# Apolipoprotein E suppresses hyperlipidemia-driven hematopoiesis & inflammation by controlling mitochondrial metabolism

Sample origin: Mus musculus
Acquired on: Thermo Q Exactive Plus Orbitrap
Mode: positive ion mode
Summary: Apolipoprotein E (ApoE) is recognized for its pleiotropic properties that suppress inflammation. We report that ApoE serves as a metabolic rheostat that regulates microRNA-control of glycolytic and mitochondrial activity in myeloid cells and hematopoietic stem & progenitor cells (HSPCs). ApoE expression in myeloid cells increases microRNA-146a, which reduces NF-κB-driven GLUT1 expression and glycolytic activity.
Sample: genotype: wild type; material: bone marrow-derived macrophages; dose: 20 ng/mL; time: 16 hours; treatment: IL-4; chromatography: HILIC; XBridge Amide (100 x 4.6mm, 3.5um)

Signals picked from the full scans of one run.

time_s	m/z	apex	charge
511	281.0895	5.2e5	-
511	180.0222	3.7e5	-
511	150.9767	3.2e5	-
511	375.0974	3.2e5	-
511	176.0109	2.8e5	-
511	261.0483	2.5e5	-
511	402.0973	2.3e5	-
511	304.0609	2.2e5	-
511	262.9775	2.0e5	-
511	260.0269	2.0e5	-
511	251.9564	1.8e5	-
511	331.0606	1.5e5	-
511	223.0920	1.4e5	-
511	161.9926	1.4e5	-
511	152.0220	1.3e5	-
513	237.9787	1.2e6	-
513	294.9291	1.2e6	-
513	324.0814	1.1e6	-
513	276.0008	8.4e5	-
513	300.9458	4.6e5	-
513	196.9522	4.1e5	-
513	307.0954	3.9e5	-
513	259.8921	3.5e5	-
513	420.9628	3.0e5	-
513	296.9269	1.9e5	-
514	243.1006	1.0e6	-
514	278.9514	7.7e5	-
514	405.0486	7.5e5	-
514	316.0110	7.2e5	-
514	267.9305	6.0e5	-
514	438.0322	5.9e5	-
514	373.9775	5.3e5	-
514	126.0163	5.2e5	-
514	355.9694	3.9e5	-
514	318.0076	2.9e5	-
514	269.9278	2.6e5	-
514	280.9493	2.4e5	-
514	349.7984	2.0e5	-
514	286.1049	1.7e5	-
514	154.9329	1.6e5	-
